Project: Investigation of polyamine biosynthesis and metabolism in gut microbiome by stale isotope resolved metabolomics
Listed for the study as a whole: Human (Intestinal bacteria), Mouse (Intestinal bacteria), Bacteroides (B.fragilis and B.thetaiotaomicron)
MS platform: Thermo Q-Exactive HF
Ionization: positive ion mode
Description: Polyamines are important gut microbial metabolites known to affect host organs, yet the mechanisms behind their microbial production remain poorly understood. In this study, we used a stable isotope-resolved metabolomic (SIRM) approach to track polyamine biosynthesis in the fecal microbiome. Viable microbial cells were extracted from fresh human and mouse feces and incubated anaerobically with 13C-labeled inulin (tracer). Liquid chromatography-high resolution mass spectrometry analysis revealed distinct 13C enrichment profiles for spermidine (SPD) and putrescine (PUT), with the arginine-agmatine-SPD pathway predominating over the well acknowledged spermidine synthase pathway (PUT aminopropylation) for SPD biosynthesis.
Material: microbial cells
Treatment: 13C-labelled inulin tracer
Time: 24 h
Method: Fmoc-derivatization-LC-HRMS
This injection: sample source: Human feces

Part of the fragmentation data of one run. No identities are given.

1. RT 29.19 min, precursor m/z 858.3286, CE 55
{840.9652, 100}
{695.7162, 86}
{516.8069, 82}
{466.9310, 68}
{456.8651, 80}
{84.0889, 70}

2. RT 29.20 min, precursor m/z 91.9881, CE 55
{69.1411, 100}
{62.7202, 97}
{59.9558, 88}
{54.4716, 77}
{50.0170, 75}

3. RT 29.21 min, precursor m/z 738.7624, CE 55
{499.6732, 94}
{363.7243, 82}
{356.4007, 83}
{353.9397, 98}
{322.8248, 100}
{127.0863, 82}
{108.0336, 76}
{58.0102, 61}

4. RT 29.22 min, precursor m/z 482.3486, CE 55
{441.4004, 100}
{293.1754, 90}
{272.7671, 90}
{194.8352, 86}
{155.0402, 89}
{98.0463, 88}

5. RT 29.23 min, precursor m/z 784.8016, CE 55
{641.1517, 94}
{621.6676, 86}
{619.6198, 90}
{487.8596, 94}
{474.8777, 100}
{381.2966, 92}
{277.0611, 100}
{165.8165, 90}
{159.9069, 81}
{133.9955, 82}
{99.8657, 94}

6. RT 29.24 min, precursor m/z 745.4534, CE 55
{734.4791, 100}
{661.3122, 97}
{496.8222, 88}
{468.1784, 79}
{434.5273, 83}
{349.0817, 82}
{232.0843, 96}
{131.9765, 84}

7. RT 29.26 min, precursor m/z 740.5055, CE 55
{401.2656, 87}
{282.8325, 100}
{91.1304, 95}
{89.0899, 88}
{72.5693, 99}
{67.7047, 77}
{65.8311, 78}
{64.3099, 84}

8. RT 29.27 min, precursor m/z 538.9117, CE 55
{448.0278, 100}
{447.5365, 88}
{432.1667, 89}
{413.2261, 87}
{206.1034, 91}
{111.9213, 93}
{63.0191, 68}

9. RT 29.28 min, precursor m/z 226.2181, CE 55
{122.6281, 94}
{74.2759, 89}
{68.5754, 84}
{54.3995, 100}

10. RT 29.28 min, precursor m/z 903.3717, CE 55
{634.4774, 100}
{454.6307, 87}
{115.4161, 70}
{105.9195, 75}
{101.5136, 77}
{97.6955, 67}
{82.9378, 81}
{81.4656, 75}
{77.2202, 74}
{64.8612, 67}

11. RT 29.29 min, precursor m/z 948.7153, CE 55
{928.3002, 96}
{436.5067, 96}
{295.1342, 100}
{75.8875, 79}

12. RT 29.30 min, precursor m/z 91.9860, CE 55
{90.2773, 99}
{70.2247, 94}
{61.9053, 100}
{56.8283, 77}
{54.9325, 89}
{50.0995, 97}

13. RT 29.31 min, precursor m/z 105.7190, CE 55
{102.6248, 100}
{60.0242, 97}
{57.9494, 98}
{50.2698, 91}

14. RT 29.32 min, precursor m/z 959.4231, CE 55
{256.2749, 100}
{128.0484, 91}
{116.0929, 90}
{79.0099, 86}
{78.8899, 89}

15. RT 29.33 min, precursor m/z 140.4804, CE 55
{118.7316, 71}
{105.9176, 77}
{104.1426, 79}
{102.7194, 70}
{82.6372, 71}
{67.2224, 100}
{60.5211, 68}
{57.6125, 58}
{56.9374, 58}
{54.3602, 67}
{51.7155, 59}

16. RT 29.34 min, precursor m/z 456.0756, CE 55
{247.6536, 92}
{112.9045, 85}
{112.4037, 100}
{111.3584, 85}
{98.7129, 87}

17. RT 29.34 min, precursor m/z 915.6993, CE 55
{694.7379, 97}
{525.4060, 100}
{462.9924, 98}
{78.0356, 87}

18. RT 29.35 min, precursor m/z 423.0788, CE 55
{385.9883, 100}
{323.0555, 96}
{203.2548, 87}
{91.9850, 83}

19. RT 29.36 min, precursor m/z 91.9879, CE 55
{84.6501, 100}
{75.6167, 83}
{75.5570, 83}
{55.2605, 69}

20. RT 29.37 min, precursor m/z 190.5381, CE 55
{151.5495, 85}
{127.1287, 100}
{69.2105, 76}
{57.4799, 85}
{55.2276, 77}
{53.5116, 88}

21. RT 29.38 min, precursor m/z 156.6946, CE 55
{150.6793, 83}
{103.9424, 81}
{97.9666, 73}
{84.3058, 100}
{80.1561, 80}
{60.7872, 74}
{60.2439, 68}
{54.4720, 68}
{50.7099, 62}

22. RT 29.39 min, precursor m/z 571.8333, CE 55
{224.3499, 100}
{188.5088, 84}
{141.7683, 95}
{107.5607, 83}
{74.5847, 79}
{74.0975, 76}
{63.9640, 70}
{55.3386, 70}
{54.1730, 71}

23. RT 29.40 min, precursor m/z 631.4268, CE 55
{553.6464, 100}
{298.7150, 99}
{134.9744, 99}
{91.9596, 90}

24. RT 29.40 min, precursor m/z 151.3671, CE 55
{102.8866, 100}
{83.0240, 83}
{70.4588, 92}
{67.9506, 82}

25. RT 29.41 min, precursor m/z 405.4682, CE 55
{325.9319, 93}
{134.9299, 100}
{66.0465, 77}
{53.0333, 75}

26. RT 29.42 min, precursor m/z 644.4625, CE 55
{200.8930, 83}
{145.8544, 86}
{114.4395, 89}
{89.9990, 100}
{84.6207, 94}
{79.1506, 76}
{51.2784, 68}

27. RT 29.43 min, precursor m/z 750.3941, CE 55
{739.1771, 98}
{466.1840, 87}
{465.6048, 85}
{259.6604, 99}
{202.1792, 100}
{136.2862, 88}
{104.6528, 85}
{90.6387, 79}
{63.6088, 67}

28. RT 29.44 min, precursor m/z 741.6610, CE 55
{597.7863, 100}
{242.8882, 82}
{211.5880, 85}
{153.6638, 91}
{126.5335, 89}
{122.8043, 74}
{91.9867, 86}
{63.7399, 68}

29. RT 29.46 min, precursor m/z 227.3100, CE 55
{187.1235, 100}
{89.4139, 83}
{76.5247, 88}
{72.6537, 90}
{71.5235, 80}
{68.6242, 83}
{56.4021, 76}
{56.3991, 73}
{55.7911, 66}
{55.6881, 66}
{53.6374, 72}
{52.3251, 75}

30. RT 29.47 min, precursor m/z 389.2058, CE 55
{123.1345, 93}
{116.0984, 100}
{100.8955, 96}
{68.9402, 93}
{57.0271, 68}

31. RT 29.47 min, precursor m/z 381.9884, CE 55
{361.4315, 98}
{196.1727, 100}
{90.9565, 91}
{65.0114, 92}

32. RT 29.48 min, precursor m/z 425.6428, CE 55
{213.6801, 92}
{126.7024, 98}
{96.0026, 100}
{90.8339, 89}
{62.0023, 81}
{51.8910, 87}

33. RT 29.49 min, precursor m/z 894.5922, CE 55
{331.4151, 86}
{241.1063, 90}
{167.7608, 79}
{103.3194, 83}
{102.1394, 100}
{101.4565, 91}
{74.7057, 74}
{65.2872, 82}
{64.3995, 96}
{62.3058, 72}

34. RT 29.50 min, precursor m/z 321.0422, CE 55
{189.5113, 86}
{138.5701, 96}
{135.6419, 96}
{107.9600, 100}
{94.3919, 89}
{92.0027, 88}
{85.1136, 90}
{81.4265, 91}
{70.8139, 82}
{63.1188, 86}

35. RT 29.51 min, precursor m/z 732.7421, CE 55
{579.7513, 100}
{403.0931, 90}
{377.7895, 96}
{314.1870, 89}
{217.2619, 88}
{56.9583, 83}

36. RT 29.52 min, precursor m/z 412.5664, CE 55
{160.5225, 93}
{129.8154, 80}
{118.6705, 83}
{106.2469, 82}
{93.6140, 78}
{71.6635, 75}
{66.6167, 100}
{62.9764, 76}
{60.7100, 76}
{60.5708, 68}
{56.5475, 71}
{51.5072, 58}

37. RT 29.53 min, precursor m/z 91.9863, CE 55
{88.9839, 86}
{73.9139, 85}
{58.9524, 100}

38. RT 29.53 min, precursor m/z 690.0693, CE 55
{666.3252, 100}
{481.7356, 90}
{340.6870, 88}
{140.1490, 93}

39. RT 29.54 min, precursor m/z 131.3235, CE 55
{104.9835, 84}
{95.1054, 100}
{60.5708, 74}
{57.3702, 80}
{53.3867, 75}

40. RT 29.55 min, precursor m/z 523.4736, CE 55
{343.3613, 91}
{312.9806, 100}
{209.9577, 80}
{65.0948, 72}

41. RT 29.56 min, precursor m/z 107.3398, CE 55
{87.4824, 87}
{65.7637, 88}
{60.4818, 87}
{55.6010, 82}
{53.8199, 100}
{51.5052, 69}

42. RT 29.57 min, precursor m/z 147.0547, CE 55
{98.3533, 100}
{97.4605, 87}
{71.3443, 76}
{64.2862, 75}
{59.7727, 68}
{58.4293, 63}
{56.6698, 73}
{53.2420, 67}

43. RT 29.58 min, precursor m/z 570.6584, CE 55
{454.8649, 100}
{247.4107, 81}
{188.0696, 92}
{178.4407, 87}
{137.1123, 91}
{88.5105, 89}
{76.7157, 85}
{53.1814, 76}

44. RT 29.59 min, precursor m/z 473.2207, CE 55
{394.9080, 87}
{210.2085, 100}
{99.2346, 85}
{81.6217, 96}

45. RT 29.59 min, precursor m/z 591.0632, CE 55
{415.2859, 91}
{385.8811, 100}
{66.0653, 73}
{53.9210, 67}

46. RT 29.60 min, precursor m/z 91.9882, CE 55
{83.4021, 100}
{64.0164, 84}

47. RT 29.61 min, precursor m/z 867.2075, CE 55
{621.7574, 80}
{619.1390, 97}
{465.3860, 100}
{436.6779, 93}
{261.3302, 76}

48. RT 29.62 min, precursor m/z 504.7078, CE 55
{434.3711, 98}
{381.2896, 90}
{289.6972, 88}
{265.9727, 100}
{183.2076, 86}
{183.0004, 84}
{156.8254, 86}

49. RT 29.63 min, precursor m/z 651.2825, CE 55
{350.7315, 99}
{206.8809, 91}
{126.1201, 100}
{96.9541, 96}
{61.0555, 95}
{51.9314, 79}

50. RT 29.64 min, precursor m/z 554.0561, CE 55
{420.4716, 91}
{390.5550, 100}
{297.9330, 85}
{94.6534, 80}
{85.9758, 69}
{68.6415, 80}
{65.7762, 82}
{55.3331, 64}
{50.1932, 63}

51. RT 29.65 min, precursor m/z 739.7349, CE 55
{639.6475, 92}
{394.2845, 87}
{243.2864, 100}
{191.9447, 80}
{118.9650, 89}
